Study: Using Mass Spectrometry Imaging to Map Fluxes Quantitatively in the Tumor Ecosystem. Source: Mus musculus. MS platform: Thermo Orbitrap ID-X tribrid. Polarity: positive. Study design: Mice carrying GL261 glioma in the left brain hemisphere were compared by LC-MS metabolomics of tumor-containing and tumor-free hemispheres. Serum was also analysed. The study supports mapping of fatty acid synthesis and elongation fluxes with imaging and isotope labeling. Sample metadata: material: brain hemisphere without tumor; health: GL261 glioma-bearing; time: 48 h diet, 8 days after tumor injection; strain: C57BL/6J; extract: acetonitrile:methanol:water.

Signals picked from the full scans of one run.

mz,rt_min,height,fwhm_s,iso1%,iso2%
193.143,7.41,4.4e3,28,-,-
120.081,7.41,3.1e3,11,-,-
134.045,7.44,1.5e4,8,-,-
588.087,7.44,1.2e4,9,-,-
277.053,7.44,9.4e3,13,-,-
380.858,7.44,5.0e3,18,-,-
108.068,7.44,4.1e3,31,-,-
570.250,7.44,3.9e3,9,-,-
149.023,7.44,2.7e3,62,-,-
126.091,7.44,2.6e3,11,-,-
346.041,7.48,3.3e4,11,-,-
469.050,7.48,1.5e4,9,-,-
191.066,7.48,1.2e4,11,-,-
507.034,7.48,8.6e3,8,-,-
605.011,7.48,6.8e3,11,-,-
79.041,7.51,2.9e4,39,-,-
133.080,7.51,1.4e4,21,-,-
121.966,7.51,9.2e3,9,-,-
304.161,7.51,7.2e3,13,-,-
262.140,7.51,7.0e3,17,-,-
300.892,7.51,6.2e3,21,-,-
423.118,7.51,5.2e3,8,-,-
329.157,7.51,4.4e3,9,-,-
233.145,7.54,4.6e4,12,-,-
142.948,7.54,9.9e3,19,-,-
220.925,7.54,9.7e3,15,-,-
298.097,7.54,6.6e3,28,-,-
318.202,7.54,4.9e3,10,-,-
164.930,7.54,4.5e3,13,-,-
338.886,7.54,3.8e3,17,-,-
213.048,7.54,3.4e3,8,-,-
122.081,7.54,3.3e3,36,-,-
122.095,7.57,2.2e4,17,-,-
219.005,7.57,2.1e4,12,-,-
313.030,7.57,1.3e4,10,-,-
273.037,7.57,1.0e4,13,-,-
250.093,7.57,6.8e3,21,-,-
84.080,7.57,4.4e3,22,-,-
446.105,7.57,3.5e3,8,-,-
223.075,7.60,5.5e4,13,7,-
136.062,7.60,3.1e4,94,-,-
84.081,7.60,2.7e4,12,-,-
303.048,7.60,2.6e4,10,-,-
105.045,7.60,2.4e4,98,-,-
103.131,7.60,1.4e4,50,-,-
255.132,7.60,1.3e4,8,-,-
245.057,7.60,1.0e4,12,-,-
106.052,7.60,8.0e3,12,-,-
276.155,7.60,7.9e3,15,-,-
343.040,7.60,7.2e3,10,-,-
237.016,7.60,7.0e3,8,-,-
103.075,7.60,6.2e3,21,-,-
290.084,7.60,4.7e3,8,-,-
88.021,7.60,4.1e3,8,-,-
134.027,7.60,3.6e3,8,-,-
75.010,7.60,3.3e3,20,-,-
589.045,7.64,5.0e4,10,11,-
123.055,7.64,3.6e4,154,-,-
245.027,7.64,3.5e4,10,-,-
268.104,7.64,3.2e4,62,-,-
144.100,7.64,2.8e4,13,-,-
278.994,7.64,2.0e4,12,-,-
114.091,7.64,1.2e4,27,-,-
611.026,7.64,1.1e4,12,-,-
240.071,7.64,1.0e4,10,-,-
502.987,7.64,8.9e3,10,-,-
280.990,7.64,8.0e3,10,-,-
132.102,7.64,7.9e3,69,-,-
97.028,7.64,7.6e3,10,-,-
130.086,7.64,6.1e3,48,-,-
160.097,7.64,5.9e3,67,-,-
665.039,7.64,5.9e3,8,-,-
148.080,7.64,5.4e3,33,-,-
234.147,7.64,4.4e3,10,-,-
100.112,7.64,4.1e3,31,-,-
222.149,7.64,3.7e3,86,-,-
464.976,7.64,3.4e3,8,-,-
97.991,7.64,3.2e3,10,-,-
800.661,7.64,3.2e3,23,-,-
127.086,7.64,2.8e3,12,-,-
116.037,7.64,2.8e3,40,-,-
220.935,7.64,2.8e3,8,-,-
154.086,7.64,2.8e3,30,-,-
567.063,7.67,2.5e4,12,18,-
422.036,7.67,1.8e4,13,-,-
233.144,7.67,1.5e4,15,-,-
219.134,7.67,1.4e4,12,-,-
145.134,7.67,1.3e4,13,-,-
665.583,7.67,5.6e3,47,-,-
193.133,7.67,4.5e3,25,-,-
261.001,7.67,3.8e3,10,-,-
124.039,7.67,2.8e3,25,-,-
124.087,7.70,1.4e4,28,-,-
157.080,7.70,1.0e4,26,-,-
505.085,7.70,7.9e3,12,-,-
307.032,7.70,6.6e3,15,-,-
405.161,7.70,5.2e3,10,-,-
108.068,7.70,3.8e3,27,-,-
115.069,7.70,3.1e3,19,-,-
152.055,7.73,5.5e4,12,-,-
386.039,7.73,1.6e4,12,-,-
152.054,7.73,1.4e4,12,-,-
540.029,7.73,1.2e4,12,-,-
787.090,7.73,8.9e3,8,-,-
91.016,7.73,6.8e3,10,-,-
618.073,7.73,6.3e3,21,-,-
89.060,7.73,6.1e3,15,-,-
814.330,7.73,5.8e3,19,-,-
424.003,7.73,5.7e3,8,-,-
115.087,7.73,5.4e3,23,-,-
203.139,7.73,5.1e3,90,-,-
129.066,7.73,4.3e3,75,-,-
173.081,7.73,4.0e3,42,-,-
746.549,7.73,3.7e3,13,-,-
365.207,7.73,2.7e3,25,-,-
132.065,7.73,2.6e3,32,-,-
442.043,7.76,4.3e4,13,11,-
408.029,7.76,2.7e4,12,-,-
749.105,7.76,2.4e4,10,-,-
427.095,7.76,2.2e4,15,-,-
138.091,7.76,2.0e4,38,-,-
158.154,7.76,2.0e4,62,-,-
402.021,7.76,1.4e4,12,-,-
153.041,7.76,1.0e4,10,-,-
506.006,7.76,8.6e3,12,-,-
522.009,7.76,8.3e3,13,-,-
116.071,7.76,7.6e3,25,-,-
543.991,7.76,7.0e3,12,-,-
123.100,7.76,6.4e3,33,-,-
226.180,7.76,6.0e3,110,-,-
111.091,7.76,5.4e3,12,-,-
118.065,7.76,5.2e3,69,-,-
137.046,7.76,4.5e3,50,-,-
126.066,7.76,4.4e3,33,-,-
575.153,7.76,4.4e3,10,-,-
408.107,7.76,3.6e3,8,-,-
158.960,7.76,2.7e3,32,-,-
257.149,7.76,2.3e3,12,-,-
464.025,7.80,1.9e4,13,-,-
121.966,7.80,1.1e4,29,-,-
562.011,7.80,6.2e3,12,-,-
132.056,7.80,6.1e3,19,-,-
86.096,7.80,5.6e3,54,-,-
72.081,7.80,5.5e3,41,-,-
431.177,7.80,5.3e3,8,-,-
97.076,7.80,3.7e3,37,-,-
565.973,7.80,3.6e3,12,-,-
213.073,7.83,1.6e4,44,-,-
538.084,7.83,1.6e4,10,-,-
90.091,7.83,1.5e4,37,-,-
346.126,7.83,1.0e4,13,-,-
279.155,7.83,6.5e3,10,-,-
142.026,7.83,5.8e3,17,-,-
624.095,7.83,4.0e3,12,-,-
232.140,7.83,3.7e3,15,-,-
83.060,7.86,2.6e4,53,-,-
278.125,7.86,1.7e4,17,-,-
106.086,7.86,1.1e4,15,-,-
330.073,7.86,7.0e3,8,-,-
255.101,7.86,6.8e3,8,-,-
814.147,7.86,6.4e3,29,-,-
111.055,7.86,6.1e3,59,-,-
164.930,7.86,5.8e3,12,-,-
133.063,7.86,4.0e3,33,-,-
126.055,7.86,4.0e3,31,-,-
417.161,7.86,3.8e3,8,-,-
138.066,7.86,3.8e3,46,-,-
118.123,7.86,3.1e3,29,-,-
243.074,7.89,1.4e4,15,-,-
426.992,7.89,1.2e4,10,-,-
88.076,7.89,7.3e3,10,-,-
128.954,7.89,7.1e3,21,-,-
225.016,7.89,5.0e3,8,-,-
163.061,7.89,4.6e3,13,-,-
145.097,7.89,4.5e3,15,-,-
746.299,7.89,3.8e3,21,-,-
114.055,7.89,2.3e3,29,-,-
283.019,7.92,5.4e4,10,-,-
710.221,7.92,2.9e4,25,-,-
339.014,7.92,1.8e4,10,-,-
375.115,7.92,1.6e4,12,-,-
827.923,7.92,1.5e4,15,-,-
305.001,7.92,1.4e4,12,-,-
299.085,7.92,1.1e4,8,-,-
278.064,7.92,9.2e3,10,-,-
360.996,7.92,8.4e3,12,-,-
303.032,7.92,6.9e3,10,-,-
320.109,7.92,5.6e3,8,-,-
265.056,7.92,5.1e3,13,-,-
290.098,7.92,4.0e3,10,-,-
828.692,7.92,2.8e3,17,-,-
551.967,7.96,1.6e4,10,-,-
567.970,7.96,1.6e4,12,-,-
828.089,7.96,1.3e4,23,-,-
185.077,7.96,5.8e3,21,-,-
89.060,7.96,5.7e3,13,-,-
116.002,7.96,3.4e3,27,-,-
529.985,7.99,6.8e4,10,-,-
529.972,7.99,3.4e4,10,14,-
589.010,7.99,1.4e4,10,-,-
589.952,7.99,1.0e4,8,-,-
545.950,7.99,9.2e3,10,-,-
551.954,7.99,6.7e3,10,-,-
131.118,7.99,6.3e3,12,-,-
99.055,7.99,6.2e3,38,-,-
744.083,8.02,5.7e4,10,20,-
709.935,8.02,4.2e4,25,-,-
710.078,8.02,3.7e4,21,-,-
709.791,8.02,2.3e4,25,25,-
93.045,8.02,1.9e4,48,-,-
621.569,8.02,1.8e4,19,-,-
145.134,8.02,1.5e4,33,-,-
106.086,8.02,8.2e3,11,-,-
333.058,8.02,5.9e3,12,-,-
157.028,8.02,5.7e3,12,-,-
270.148,8.02,5.5e3,27,-,-
365.105,8.02,4.9e3,38,-,-
100.039,8.02,2.3e3,15,-,-
148.058,8.05,4.0e4,8,-,-
127.073,8.05,3.9e4,142,-,-
238.038,8.05,3.5e4,10,-,-
259.042,8.05,3.0e4,10,-,-
74.096,8.05,2.8e4,21,-,-
234.077,8.05,2.4e4,34,-,-
110.070,8.05,2.3e4,8,-,-
249.072,8.05,2.0e4,10,-,-
130.159,8.05,1.9e4,13,-,-
621.444,8.05,1.7e4,19,-,-
205.118,8.05,1.6e4,10,-,-
157.080,8.05,1.4e4,29,-,-
102.055,8.05,1.2e4,27,-,-
95.060,8.05,1.0e4,33,-,-
116.071,8.05,7.8e3,19,-,-
88.076,8.05,6.4e3,17,-,-
275.037,8.05,6.1e3,11,-,-
484.277,8.05,6.0e3,10,-,-
113.107,8.05,5.5e3,42,-,-
130.086,8.05,5.5e3,56,-,-
115.123,8.05,4.9e3,75,-,-
250.051,8.05,4.2e3,46,-,-
107.060,8.05,4.0e3,34,-,-
621.194,8.09,2.3e4,13,49,-
112.050,8.09,1.5e4,17,-,-
828.257,8.09,1.5e4,19,-,-
710.506,8.09,1.4e4,9,-,-
828.423,8.09,1.2e4,19,-,-
132.102,8.09,7.0e3,42,-,-
706.226,8.09,6.3e3,15,-,-
97.991,8.09,5.6e3,38,-,-
347.058,8.09,5.4e3,27,-,-
171.149,8.09,5.4e3,38,-,-
189.123,8.09,3.6e3,15,-,-
120.081,8.09,3.2e3,38,-,-
158.045,8.12,4.2e4,8,-,-
305.090,8.12,3.3e4,9,-,-
102.055,8.12,3.3e4,8,-,-
130.048,8.12,2.9e4,8,-,-
621.319,8.12,2.5e4,15,-,-
710.364,8.12,2.4e4,17,-,-
173.477,8.12,2.1e4,8,-,-
327.071,8.12,2.0e4,9,-,-
84.044,8.12,2.0e4,9,-,-
88.039,8.12,1.4e4,9,-,-
203.085,8.12,1.3e4,65,-,-
90.091,8.12,1.2e4,9,-,-
140.995,8.12,9.3e3,8,-,-
447.029,8.12,6.7e3,8,-,-
100.076,8.12,6.3e3,29,-,-
286.959,8.12,5.9e3,8,-,-
195.123,8.12,4.3e3,60,-,-
159.113,8.12,3.4e3,27,-,-
350.156,8.15,5.6e4,9,13,-
149.064,8.15,5.3e4,8,-,-
319.063,8.15,5.3e4,8,-,-
269.077,8.15,5.2e4,9,-,-
408.161,8.15,4.4e4,9,13,-
241.082,8.15,3.7e4,9,-,-
647.145,8.15,3.5e4,6,-,-
187.000,8.15,3.4e4,11,-,-
538.168,8.15,3.2e4,11,23,-
263.087,8.15,2.8e4,23,12,-
349.062,8.15,2.3e4,11,-,-
363.151,8.15,2.3e4,9,-,-
404.026,8.15,2.0e4,8,-,-
151.075,8.15,2.0e4,9,-,-
289.053,8.15,1.9e4,8,-,-
138.091,8.15,1.6e4,15,-,-
208.982,8.15,1.5e4,9,-,-
475.203,8.15,1.4e4,8,-,-
124.087,8.15,1.3e4,25,-,-
262.140,8.15,1.1e4,8,-,-
264.977,8.15,1.0e4,8,-,-
279.071,8.15,1.0e4,8,-,-
452.151,8.15,7.8e3,9,-,-
131.118,8.15,7.7e3,21,-,-
621.068,8.15,7.3e3,21,-,-
72.081,8.15,6.4e3,23,-,-
314.108,8.15,6.0e3,8,-,-
96.044,8.15,5.0e3,57,-,-
240.142,8.15,5.0e3,63,-,-
191.091,8.15,4.8e3,25,-,-
151.096,8.15,4.6e3,57,-,-
152.082,8.15,4.3e3,52,-,-
342.139,8.15,3.6e3,9,-,-
635.141,8.18,1.9e4,8,-,-
190.107,8.18,1.8e4,48,-,-
671.075,8.18,1.5e4,9,-,-
590.090,8.18,1.5e4,9,-,-
259.092,8.18,1.5e4,9,-,-
377.069,8.18,8.5e3,9,-,-
106.053,8.18,6.3e3,34,-,-
128.071,8.18,4.8e3,108,-,-
307.083,8.21,4.0e4,9,21,-
669.079,8.21,2.6e4,9,-,-
151.075,8.21,2.6e4,13,-,-
444.032,8.21,1.8e4,9,-,-
362.964,8.21,1.1e4,10,-,-
709.648,8.21,1.1e4,11,-,-
258.920,8.21,9.9e3,6,-,-
91.054,8.21,6.3e3,15,-,-
296.135,8.21,5.6e3,17,-,-
125.071,8.21,4.8e3,55,-,-
372.114,8.21,4.4e3,10,-,-
97.076,8.21,3.7e3,44,-,-
126.055,8.21,3.4e3,54,-,-
168.102,8.24,7.3e3,15,-,-
134.045,8.24,7.0e3,17,-,-
144.066,8.24,5.2e3,33,-,-
147.113,8.24,3.2e3,31,-,-
245.077,8.27,1.8e4,15,-,-
158.959,8.27,1.8e4,8,-,-
130.159,8.27,1.7e4,27,-,-
202.180,8.27,1.7e4,63,-,-
90.055,8.27,1.2e4,10,-,-
123.100,8.27,6.2e3,17,-,-
132.056,8.27,5.4e3,13,-,-
352.919,8.27,4.9e3,25,-,-
114.055,8.27,3.4e3,27,-,-
121.966,8.31,1.2e4,21,-,-
112.050,8.31,8.8e3,8,-,-
280.994,8.31,6.8e3,33,-,-
284.053,8.31,5.3e3,11,-,-
317.015,8.31,4.2e3,31,-,-
116.002,8.31,3.9e3,10,-,-
634.793,8.31,3.5e3,23,-,-
704.863,8.34,5.0e4,35,-,-
257.978,8.34,2.8e4,42,11,19
176.966,8.34,2.4e4,17,-,-
355.019,8.34,1.5e4,10,-,-
93.045,8.34,8.6e3,17,-,-
176.963,8.34,7.2e3,17,-,-
566.846,8.34,6.2e3,10,-,-
188.070,8.34,5.9e3,27,-,-
88.076,8.34,4.9e3,8,-,-
217.998,8.34,3.9e3,39,-,-
88.233,8.34,3.5e3,39,-,-
553.845,8.34,3.1e3,40,-,-
98.984,8.37,6.6e4,21,-,-
146.980,8.37,2.8e4,60,-,-
374.905,8.37,1.4e4,40,-,-
199.987,8.37,8.5e3,25,-,-
299.004,8.37,7.5e3,42,-,-
139.018,8.37,6.3e3,44,-,-
166.086,8.37,3.2e3,42,-,-
464.884,8.37,2.3e3,10,-,-
352.925,8.40,2.4e4,37,-,-
728.809,8.40,2.4e4,59,-,-
726.845,8.40,1.8e4,92,-,-
98.983,8.40,1.6e4,17,-,-
239.967,8.40,1.4e4,48,-,-
193.995,8.40,1.4e4,39,-,-
275.988,8.40,1.2e4,42,-,-
746.098,8.40,9.7e3,11,-,-
550.868,8.40,9.4e3,31,-,-
528.886,8.40,8.2e3,13,-,-
236.934,8.40,6.2e3,46,-,-
392.915,8.40,6.2e3,25,-,-
157.028,8.40,4.4e3,25,-,-
374.910,8.40,4.2e3,13,-,-
210.061,8.40,4.1e3,15,-,-
116.002,8.40,3.8e3,29,-,-
393.919,8.40,3.3e3,31,-,-
377.947,8.40,2.5e3,15,-,-
232.929,8.40,2.4e3,13,-,-
108.081,8.40,2.4e3,25,-,-
552.845,8.43,5.2e4,239,-,-
145.134,8.43,1.4e4,44,-,-
188.070,8.43,5.8e3,35,-,-
123.080,8.43,5.3e3,17,-,-
111.092,8.43,4.4e3,17,-,-
118.086,8.43,4.1e3,145,-,-
123.040,8.43,4.0e3,37,-,-
706.867,8.43,3.5e3,13,-,-
132.065,8.43,3.1e3,31,-,-
390.891,8.43,2.4e3,27,-,-
177.975,8.47,2.3e4,42,-,-
90.091,8.47,1.6e4,48,-,-
121.966,8.47,1.3e4,10,-,-
880.827,8.47,1.2e4,29,-,-
158.154,8.47,1.1e4,37,-,-
